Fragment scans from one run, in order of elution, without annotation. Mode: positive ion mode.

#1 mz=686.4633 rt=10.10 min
99.080(10)
157.118(9)
175.134(7)
186.126(8)
273.182(8)
337.098(9)
448.296(7)
505.342(8)
667.458(26)
667.785(19)
668.128(17)
683.434(10)
684.810(9)
686.466(100)

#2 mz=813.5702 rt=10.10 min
87.045(7)
433.239(8)
434.258(6)
447.220(6)
507.282(10)
531.422(8)
534.262(23)
535.270(100)
536.275(29)
537.273(9)
667.788(7)
792.060(6)
811.055(10)
813.577(82)

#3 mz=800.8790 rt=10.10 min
81.031(22)
87.044(63)
117.093(15)
338.112(20)
451.093(16)
482.665(15)
510.334(16)
619.413(17)
783.551(15)
783.889(16)
786.866(15)
787.529(15)
798.898(22)
800.883(100)

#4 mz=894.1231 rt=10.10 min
99.083(19)
253.138(11)
388.030(9)
525.360(11)
539.255(18)
540.240(11)
615.283(10)
825.049(9)
842.261(11)
871.681(9)
891.129(15)
891.644(38)
892.139(22)
894.120(100)

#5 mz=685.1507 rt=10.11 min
87.043(45)
117.090(100)
233.174(53)
351.723(37)
366.139(40)
383.271(37)
445.281(45)
467.818(55)
505.336(37)
667.450(97)
668.129(36)
679.473(74)
682.474(37)
683.446(52)

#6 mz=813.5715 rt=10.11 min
87.045(14)
157.120(7)
433.210(10)
435.247(16)
447.217(11)
461.236(19)
507.282(9)
534.258(22)
535.270(81)
536.273(39)
537.271(9)
791.525(8)
812.064(10)
813.571(100)

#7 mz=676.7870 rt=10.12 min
87.042(3)
99.079(9)
117.092(5)
157.108(5)
287.187(5)
337.105(55)
338.112(11)
365.093(7)
365.134(100)
366.143(13)
447.286(6)
495.326(4)
631.394(5)
676.781(19)

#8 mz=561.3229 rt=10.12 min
226.126(6)
277.290(6)
282.275(6)
310.321(8)
331.018(5)
337.099(9)
391.112(4)
469.318(6)
515.317(16)
519.252(4)
558.508(11)
559.376(82)
559.517(100)
561.325(70)

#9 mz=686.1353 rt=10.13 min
87.043(10)
99.079(16)
117.090(19)
267.182(12)
285.849(10)
305.200(12)
305.869(13)
389.250(11)
447.290(10)
621.414(12)
667.463(12)
667.784(13)
684.470(26)
686.132(100)

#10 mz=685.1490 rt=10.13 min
81.031(100)
87.045(39)
117.087(41)
157.123(73)
175.130(70)
286.860(50)
331.211(55)
379.242(42)
389.262(47)
561.370(40)
621.418(73)
667.787(43)
679.455(72)
685.150(87)

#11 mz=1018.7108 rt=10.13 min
87.044(9)
317.347(5)
447.284(7)
728.472(5)
854.593(7)
989.680(15)
990.685(6)
995.188(7)
1015.224(10)
1015.642(5)
1015.726(11)
1016.229(16)
1016.731(21)
1018.712(100)

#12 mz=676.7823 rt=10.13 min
99.079(4)
101.097(4)
117.090(4)
247.826(3)
337.104(49)
338.108(4)
343.900(3)
365.135(100)
366.140(9)
467.316(3)
496.331(3)
673.445(4)
675.123(7)
676.787(25)

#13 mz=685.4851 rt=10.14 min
81.033(67)
99.080(84)
101.094(93)
117.092(74)
175.133(73)
215.144(80)
244.167(55)
247.833(100)
305.870(78)
325.223(66)
387.244(82)
447.290(76)
505.336(72)
621.423(62)

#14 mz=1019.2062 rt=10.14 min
175.135(7)
447.291(5)
795.543(5)
853.580(3)
990.189(7)
1015.220(6)
1015.612(4)
1015.705(8)
1015.925(4)
1016.238(14)
1016.734(13)
1017.219(9)
1017.697(70)
1019.206(100)

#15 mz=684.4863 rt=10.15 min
99.079(74)
117.091(87)
157.121(44)
175.130(47)
186.126(58)
233.174(49)
247.830(49)
305.868(53)
366.138(56)
447.295(60)
467.811(47)
496.331(49)
679.452(47)
684.487(100)

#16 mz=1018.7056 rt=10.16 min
87.045(4)
117.088(3)
679.468(4)
737.503(4)
795.555(4)
853.600(3)
989.707(3)
994.674(4)
1015.169(3)
1015.222(9)
1015.703(7)
1016.232(11)
1016.728(11)
1018.707(100)

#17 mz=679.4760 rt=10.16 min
87.044(7)
99.080(7)
117.090(11)
337.106(69)
338.107(7)
365.137(100)
366.138(23)
631.405(8)
675.964(8)
676.792(26)
677.126(38)
677.410(25)
677.450(29)
677.794(13)

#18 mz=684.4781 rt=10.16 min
99.079(54)
101.099(55)
117.090(88)
175.133(61)
186.124(55)
215.147(49)
233.172(46)
273.186(65)
302.210(47)
367.144(49)
389.250(50)
409.270(73)
563.377(53)
679.461(100)

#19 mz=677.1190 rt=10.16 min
81.030(7)
99.082(5)
117.090(7)
215.150(4)
337.104(39)
338.109(8)
351.234(4)
365.092(4)
365.137(100)
366.141(22)
467.309(4)
631.397(8)
675.451(6)
677.122(34)

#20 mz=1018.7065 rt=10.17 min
87.042(3)
99.080(3)
337.106(2)
447.301(2)
621.425(2)
737.510(2)
738.496(2)
853.579(3)
969.665(2)
1015.216(7)
1015.713(10)
1016.229(23)
1016.731(16)
1018.704(100)

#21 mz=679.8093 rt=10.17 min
117.090(12)
186.129(6)
247.831(10)
337.104(54)
338.107(10)
365.135(100)
366.140(25)
447.291(7)
663.452(6)
676.789(23)
677.122(25)
677.413(39)
677.459(23)
677.796(9)

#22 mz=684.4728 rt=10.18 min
81.030(61)
87.045(44)
99.081(44)
117.093(100)
175.132(83)
186.124(66)
233.173(49)
247.829(66)
273.194(63)
325.220(56)
447.288(52)
467.312(50)
505.333(66)
684.476(56)

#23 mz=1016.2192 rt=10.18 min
81.031(18)
87.044(24)
117.092(17)
145.085(24)
175.133(33)
371.242(27)
563.378(22)
621.422(21)
737.508(30)
853.613(15)
912.640(17)
965.683(18)
995.191(30)
1016.224(100)

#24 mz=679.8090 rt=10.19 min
233.179(6)
248.164(6)
267.182(7)
337.105(45)
338.107(8)
365.136(100)
366.138(24)
447.290(7)
467.307(7)
676.786(35)
677.119(31)
677.416(24)
677.458(23)
677.795(9)

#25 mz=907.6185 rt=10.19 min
157.124(8)
863.558(5)
884.607(9)
884.656(5)
885.114(15)
885.596(5)
903.119(10)
903.623(9)
904.125(7)
904.620(6)
905.132(11)
905.633(19)
905.749(5)
907.618(100)

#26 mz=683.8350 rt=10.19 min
87.044(50)
117.092(81)
175.135(63)
186.123(80)
215.146(88)
305.870(60)
365.133(63)
366.139(100)
389.255(76)
409.265(51)
438.292(62)
505.333(59)
621.416(58)
679.460(56)

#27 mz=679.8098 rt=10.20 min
117.091(13)
186.126(6)
267.178(6)
325.221(7)
337.104(46)
338.108(7)
365.137(100)
366.140(24)
505.334(7)
563.380(6)
676.784(16)
677.124(25)
677.413(20)
677.456(23)

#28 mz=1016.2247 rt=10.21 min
87.044(25)
117.090(29)
175.130(26)
447.291(26)
621.427(23)
679.461(33)
737.498(20)
795.547(34)
853.591(24)
854.587(22)
995.176(29)
995.672(17)
1013.752(16)
1016.232(100)

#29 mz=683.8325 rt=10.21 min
87.044(86)
99.081(60)
117.091(63)
233.174(54)
244.166(73)
247.834(51)
267.180(62)
389.253(93)
447.295(100)
525.349(64)
563.373(63)
621.422(78)
679.464(78)
680.463(77)

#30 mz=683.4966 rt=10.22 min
117.091(84)
186.125(67)
267.179(94)
325.224(61)
338.106(61)
389.254(66)
438.290(74)
447.293(100)
467.309(58)
496.335(54)
505.339(60)
563.375(62)
621.419(65)
679.471(93)

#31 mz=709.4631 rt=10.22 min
365.137(100)
366.141(16)
367.147(7)
686.799(34)
687.137(19)
687.466(19)
687.809(9)
705.800(9)
705.962(4)
706.146(7)
706.466(4)
706.492(5)
706.814(4)
707.474(5)

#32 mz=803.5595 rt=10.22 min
175.135(8)
345.230(6)
438.289(6)
467.309(6)
564.374(5)
679.470(6)
792.218(6)
795.889(8)
800.540(21)
800.884(16)
801.226(25)
801.570(29)
801.897(13)
803.559(100)

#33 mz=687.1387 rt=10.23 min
99.080(2)
117.091(3)
215.144(2)
267.180(2)
305.873(2)
325.220(3)
467.312(2)
563.376(2)
621.423(3)
679.468(3)
684.803(3)
685.150(4)
685.438(13)
687.138(100)

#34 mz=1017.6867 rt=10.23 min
87.046(7)
505.334(6)
563.372(9)
621.418(6)
679.461(7)
737.497(8)
738.503(5)
795.541(5)
994.670(10)
995.177(7)
1014.247(5)
1015.207(19)
1015.711(24)
1017.687(100)

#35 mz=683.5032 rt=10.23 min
87.045(59)
117.091(100)
175.133(58)
267.176(54)
305.874(64)
365.135(56)
389.251(52)
409.268(53)
447.296(73)
496.333(49)
505.335(55)
563.375(58)
621.420(63)
679.465(86)

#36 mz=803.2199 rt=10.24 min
87.042(9)
117.092(6)
157.104(4)
545.363(4)
621.422(5)
737.501(7)
784.208(6)
795.539(10)
799.535(7)
800.553(16)
800.885(21)
801.221(29)
801.571(29)
803.219(100)

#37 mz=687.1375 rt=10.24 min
117.091(3)
175.133(2)
186.125(3)
267.177(3)
305.874(3)
325.218(2)
447.291(3)
679.467(3)
679.812(2)
684.470(2)
684.803(3)
685.143(5)
685.436(63)
687.138(100)

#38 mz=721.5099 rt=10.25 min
87.042(2)
337.104(3)
383.147(4)
439.202(3)
495.272(6)
551.327(6)
552.337(3)
607.398(7)
663.456(15)
664.457(3)
685.279(3)
685.437(100)
686.436(15)
721.508(13)

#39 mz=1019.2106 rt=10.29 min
87.043(2)
117.090(2)
563.381(2)
679.457(3)
737.505(3)
795.548(2)
853.583(2)
1015.206(2)
1015.709(4)
1016.224(9)
1016.731(11)
1017.241(6)
1017.684(18)
1019.209(100)

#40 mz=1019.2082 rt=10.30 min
87.045(1)
505.336(1)
621.419(2)
679.453(1)
737.507(1)
795.538(2)
853.583(1)
1015.199(3)
1015.710(4)
1016.227(15)
1016.729(18)
1017.233(9)
1017.681(15)
1019.210(100)

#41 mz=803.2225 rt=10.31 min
87.042(4)
175.133(5)
363.911(3)
505.328(4)
583.888(3)
679.456(4)
686.793(4)
799.481(4)
799.619(4)
800.557(6)
800.884(5)
801.230(17)
801.571(23)
803.218(100)

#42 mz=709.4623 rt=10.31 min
365.135(100)
366.134(25)
686.802(88)
687.134(94)
687.472(56)
687.802(22)
688.136(16)
705.488(13)
705.806(22)
706.154(45)
706.478(26)
706.807(19)
707.167(8)
707.460(9)

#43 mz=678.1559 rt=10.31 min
81.030(16)
117.092(23)
247.830(18)
267.178(17)
305.869(16)
337.106(65)
365.134(100)
366.140(21)
439.200(18)
467.302(22)
495.266(24)
505.336(18)
551.327(18)
663.453(39)

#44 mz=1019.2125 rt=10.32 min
447.297(1)
621.425(2)
679.465(2)
737.495(1)
795.540(1)
853.589(2)
854.588(1)
1015.212(3)
1015.714(3)
1016.229(13)
1016.732(15)
1017.232(9)
1017.683(9)
1019.211(100)

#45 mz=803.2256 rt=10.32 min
101.098(4)
117.096(4)
157.123(4)
175.133(5)
505.336(5)
525.340(4)
554.362(4)
679.464(6)
795.542(4)
800.545(8)
800.890(6)
801.232(22)
801.564(22)
803.219(100)

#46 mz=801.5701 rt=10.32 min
87.044(57)
99.078(53)
117.089(42)
364.249(51)
447.299(60)
467.305(62)
496.328(72)
503.316(40)
525.860(45)
686.802(49)
687.140(45)
795.552(67)
799.922(57)
801.578(100)

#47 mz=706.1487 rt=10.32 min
331.215(6)
337.104(9)
365.137(100)
366.143(19)
686.801(42)
687.142(52)
687.472(40)
687.804(23)
688.145(13)
698.834(8)
703.586(6)
703.835(6)
704.468(11)
706.154(43)

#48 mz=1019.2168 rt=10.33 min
117.089(1)
563.378(2)
621.420(2)
679.461(1)
737.500(2)
795.543(3)
853.589(1)
1015.217(3)
1015.715(2)
1016.233(15)
1016.729(17)
1017.235(10)
1017.685(10)
1019.209(100)

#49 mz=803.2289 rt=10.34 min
87.043(7)
117.093(9)
313.194(5)
325.225(4)
496.330(4)
496.838(4)
563.383(4)
583.392(6)
795.546(4)
800.567(7)
800.882(6)
801.236(17)
801.567(26)
803.221(100)

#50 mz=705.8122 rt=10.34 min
115.078(8)
117.089(8)
185.116(8)
365.136(100)
366.138(22)
670.438(8)
686.801(48)
687.137(54)
687.469(42)
701.998(7)
703.830(8)
704.143(9)
704.173(9)
705.812(74)

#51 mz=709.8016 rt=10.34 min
337.098(6)
365.134(100)
366.140(16)
686.805(63)
687.137(84)
687.471(42)
687.808(13)
705.820(19)
705.973(8)
706.153(56)
706.486(49)
706.817(26)
707.066(8)
707.484(7)

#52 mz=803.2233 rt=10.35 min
99.080(3)
157.124(4)
233.173(4)
389.252(3)
438.287(3)
447.295(3)
467.309(3)
795.550(4)
800.548(5)
800.881(5)
801.239(18)
801.517(5)
801.573(25)
803.221(100)

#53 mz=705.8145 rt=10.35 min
115.076(7)
117.094(9)
215.151(7)
365.137(100)
366.142(21)
447.299(7)
621.412(6)
686.804(44)
687.142(29)
687.473(26)
702.791(7)
703.815(13)
704.159(15)
705.808(93)

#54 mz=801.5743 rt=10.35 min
99.080(23)
226.944(25)
380.243(27)
438.290(27)
447.291(40)
467.303(24)
467.814(24)
583.386(30)
603.403(27)
686.797(24)
687.141(25)
795.549(29)
799.569(31)
801.568(100)

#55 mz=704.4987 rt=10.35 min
87.045(16)
101.095(7)
158.966(7)
258.163(7)
291.224(9)
363.247(7)
365.138(100)
366.133(10)
466.299(10)
679.469(11)
686.803(44)
687.140(27)
687.462(8)
702.528(10)

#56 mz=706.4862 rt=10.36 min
87.042(11)
117.090(13)
175.134(11)
365.137(100)
366.142(19)
367.147(11)
686.808(48)
687.139(54)
687.475(42)
687.812(14)
704.155(23)
704.489(29)
704.833(10)
706.485(100)

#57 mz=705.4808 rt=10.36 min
81.030(6)
117.090(6)
175.137(6)
365.139(100)
366.139(16)
367.140(6)
445.280(5)
686.810(13)
687.139(29)
687.477(23)
687.809(8)
702.491(7)
703.818(14)
705.478(70)

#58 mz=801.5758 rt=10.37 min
87.045(25)
99.079(18)
117.092(28)
157.126(20)
215.147(24)
496.833(22)
505.345(20)
525.352(23)
525.851(18)
554.384(27)
737.509(25)
795.548(39)
799.531(25)
801.577(100)

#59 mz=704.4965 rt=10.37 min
81.030(13)
87.046(17)
117.093(19)
200.122(13)
305.871(9)
365.138(100)
366.141(19)
505.362(9)
686.796(27)
687.135(18)
687.485(13)
701.410(13)
702.785(8)
704.500(31)

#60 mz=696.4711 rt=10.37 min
81.028(15)
117.093(12)
157.125(10)
247.820(10)
273.188(11)
475.292(8)
489.094(9)
591.402(8)
689.491(11)
693.128(9)
693.481(12)
694.497(32)
694.825(9)
696.470(100)

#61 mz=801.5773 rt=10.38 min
87.044(20)
99.083(20)
117.090(32)
158.134(20)
247.830(19)
305.868(21)
447.285(21)
467.309(25)
679.468(32)
737.509(27)
795.557(24)
799.387(25)
799.909(30)
801.570(100)

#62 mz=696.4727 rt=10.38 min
81.030(9)
87.044(17)
99.081(13)
115.075(9)
185.115(9)
233.170(15)
311.299(9)
373.352(9)
468.320(9)
692.819(11)
693.124(12)
694.430(9)
694.499(13)
696.470(100)

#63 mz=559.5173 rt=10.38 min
87.045(3)
99.083(4)
145.086(2)
233.075(3)
244.043(3)
261.097(3)
337.111(3)
354.994(3)
365.135(3)
384.382(3)
550.607(2)
556.391(3)
557.367(4)
559.521(100)

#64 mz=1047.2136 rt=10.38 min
87.045(19)
389.263(7)
861.941(7)
960.156(9)
1018.705(14)
1019.199(16)
1024.207(8)
1024.277(7)
1044.224(28)
1044.733(20)
1045.251(15)
1045.651(6)
1045.691(7)
1047.208(100)

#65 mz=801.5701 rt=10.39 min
87.044(25)
99.080(27)
115.075(23)
117.090(29)
157.123(24)
175.134(46)
313.196(25)
496.329(36)
563.367(28)
737.496(27)
795.547(38)
799.578(28)
799.927(29)
801.561(100)

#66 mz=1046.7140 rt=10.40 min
87.044(9)
203.121(9)
291.219(5)
679.467(6)
912.857(5)
959.654(5)
960.160(5)
1018.705(10)
1019.208(8)
1023.680(6)
1044.224(10)
1044.667(6)
1044.733(10)
1046.706(100)

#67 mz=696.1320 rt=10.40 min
99.080(17)
117.092(24)
157.121(16)
186.117(17)
200.113(12)
256.162(13)
306.203(15)
389.249(21)
524.341(15)
692.445(25)
692.787(16)
693.456(35)
694.464(24)
696.135(100)

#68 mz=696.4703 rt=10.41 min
81.034(9)
87.046(23)
99.078(13)
115.076(10)
117.092(9)
226.958(9)
233.179(12)
447.293(15)
554.376(11)
559.524(16)
560.518(9)
689.140(9)
693.468(9)
696.474(100)

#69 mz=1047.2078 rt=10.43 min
87.042(7)
175.136(3)
258.163(3)
417.239(3)
506.337(3)
591.388(3)
854.578(3)
1023.716(6)
1024.198(6)
1044.223(15)
1044.724(18)
1045.240(20)
1045.618(4)
1047.210(100)

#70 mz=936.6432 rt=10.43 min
226.954(10)
365.143(8)
560.511(8)
758.536(8)
832.255(8)
913.649(14)
915.135(10)
918.990(8)
932.100(7)
932.647(16)
934.166(15)
934.574(10)
934.672(31)
936.636(100)

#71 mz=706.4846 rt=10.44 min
117.092(7)
175.133(4)
267.180(4)
305.870(4)
365.136(20)
366.142(5)
467.815(4)
505.337(4)
703.816(8)
704.153(9)
704.494(8)
704.835(5)
704.974(4)
706.484(100)

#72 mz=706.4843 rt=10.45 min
87.044(4)
117.090(3)
175.132(3)
247.827(3)
365.137(15)
366.138(4)
409.273(4)
447.295(4)
679.461(3)
703.811(6)
704.151(8)
704.492(12)
704.832(8)
706.484(100)

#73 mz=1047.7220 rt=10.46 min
81.031(3)
87.043(6)
117.090(2)
203.130(3)
795.534(3)
853.590(3)
1023.691(4)
1024.203(4)
1024.695(3)
1044.217(10)
1044.728(11)
1045.252(14)
1045.757(14)
1047.722(100)

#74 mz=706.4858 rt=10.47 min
81.032(3)
117.091(4)
175.134(4)
273.191(3)
365.136(11)
389.252(3)
438.284(3)
447.289(3)
563.372(3)
703.828(4)
704.150(6)
704.493(9)
704.827(9)
706.486(100)

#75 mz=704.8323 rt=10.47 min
87.044(72)
117.090(76)
175.133(42)
186.125(34)
215.144(41)
325.218(40)
365.135(100)
366.139(45)
447.296(33)
496.342(38)
505.333(37)
563.373(41)
621.420(35)
704.829(89)

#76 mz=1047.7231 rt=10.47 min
87.045(5)
505.337(2)
563.373(3)
563.406(2)
679.460(3)
795.544(2)
802.919(2)
1023.701(4)
1024.202(5)
1044.229(11)
1044.730(11)
1045.243(14)
1045.758(10)
1047.726(100)

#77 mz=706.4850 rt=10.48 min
87.043(3)
117.091(4)
175.132(2)
305.871(2)
363.916(2)
365.135(9)
438.292(2)
621.422(3)
679.461(3)
703.815(4)
704.152(5)
704.497(8)
704.830(6)
706.486(100)

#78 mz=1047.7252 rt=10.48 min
87.045(6)
233.173(2)
313.203(2)
563.378(2)
737.517(2)
911.634(2)
1023.695(5)
1024.197(2)
1044.229(10)
1044.724(14)
1045.248(20)
1045.747(15)
1046.171(2)
1047.725(100)

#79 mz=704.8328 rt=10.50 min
87.044(37)
99.080(38)
117.090(33)
175.132(23)
215.145(29)
233.173(27)
247.830(23)
365.135(83)
447.293(34)
496.331(27)
621.419(38)
679.459(26)
699.155(23)
704.832(100)

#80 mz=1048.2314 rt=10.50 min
87.045(9)
175.135(4)
621.383(2)
621.425(2)
737.507(2)
1024.220(4)
1024.705(2)
1044.225(8)
1044.728(8)
1045.249(13)
1045.748(12)
1046.259(12)
1046.702(48)
1048.231(100)

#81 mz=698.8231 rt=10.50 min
81.031(58)
117.090(68)
175.136(56)
233.170(51)
409.265(64)
438.289(59)
447.298(79)
505.336(63)
559.517(84)
563.379(57)
621.422(72)
696.134(75)
696.471(100)
696.809(71)

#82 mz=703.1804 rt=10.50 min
87.044(70)
99.080(66)
117.092(100)
175.134(62)
306.205(52)
365.134(99)
389.251(81)
409.271(51)
447.298(59)
496.332(62)
525.354(73)
621.416(74)
679.457(77)
699.972(51)

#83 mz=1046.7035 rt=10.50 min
99.079(6)
117.092(8)
487.320(5)
505.332(7)
621.418(6)
737.502(10)
795.535(9)
853.583(5)
911.613(6)
969.668(8)
1024.208(5)
1044.225(18)
1044.731(37)
1046.709(100)

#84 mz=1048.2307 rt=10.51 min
87.044(3)
621.416(3)
679.467(2)
737.491(2)
795.542(4)
853.578(3)
1023.717(2)
1044.221(4)
1044.722(8)
1045.247(14)
1045.753(14)
1046.251(8)
1046.710(32)
1048.230(100)

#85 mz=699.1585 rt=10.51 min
81.031(70)
87.045(70)
117.091(100)
175.132(76)
247.832(61)
267.177(56)
371.243(47)
380.250(51)
467.311(70)
496.333(50)
563.377(57)
621.420(58)
696.134(51)
696.475(57)

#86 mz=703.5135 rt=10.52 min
87.044(50)
99.081(47)
117.091(73)
157.122(47)
175.135(56)
365.135(100)
389.249(69)
409.264(47)
447.296(60)
496.332(83)
505.337(47)
563.378(69)
621.423(89)
679.459(73)

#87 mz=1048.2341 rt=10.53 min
87.043(2)
117.092(2)
679.457(2)
737.507(2)
795.533(2)
911.631(2)
1023.697(2)
1044.228(4)
1044.735(9)
1045.246(11)
1045.756(18)
1046.264(10)
1046.710(26)
1048.231(100)

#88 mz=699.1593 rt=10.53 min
87.043(61)
99.081(56)
117.090(100)
175.132(54)
186.124(56)
247.833(54)
438.289(52)
447.293(71)
467.306(46)
496.332(51)
505.333(70)
563.382(52)
621.420(51)
679.467(60)

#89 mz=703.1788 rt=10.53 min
99.080(55)
117.092(81)
247.829(59)
365.138(95)
389.253(82)
409.269(55)
438.292(100)
447.295(55)
467.310(60)
496.333(64)
505.331(53)
563.375(60)
621.417(64)
679.459(72)

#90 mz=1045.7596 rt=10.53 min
87.044(24)
99.079(10)
117.091(15)
563.377(13)
621.424(10)
622.433(9)
737.506(16)
795.539(12)
854.577(12)
970.656(9)
1027.724(13)
1042.769(9)
1044.220(60)
1045.751(100)

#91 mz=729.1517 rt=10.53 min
335.219(10)
685.434(100)
686.445(35)
705.472(15)
706.153(56)
706.494(84)
706.822(50)
707.158(34)
707.481(9)
725.149(10)
725.495(10)
725.821(18)
726.166(10)
727.483(45)

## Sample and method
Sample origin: Homo sapiens
Acquired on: maXis
Material: feces
Project: Danone fermentation study
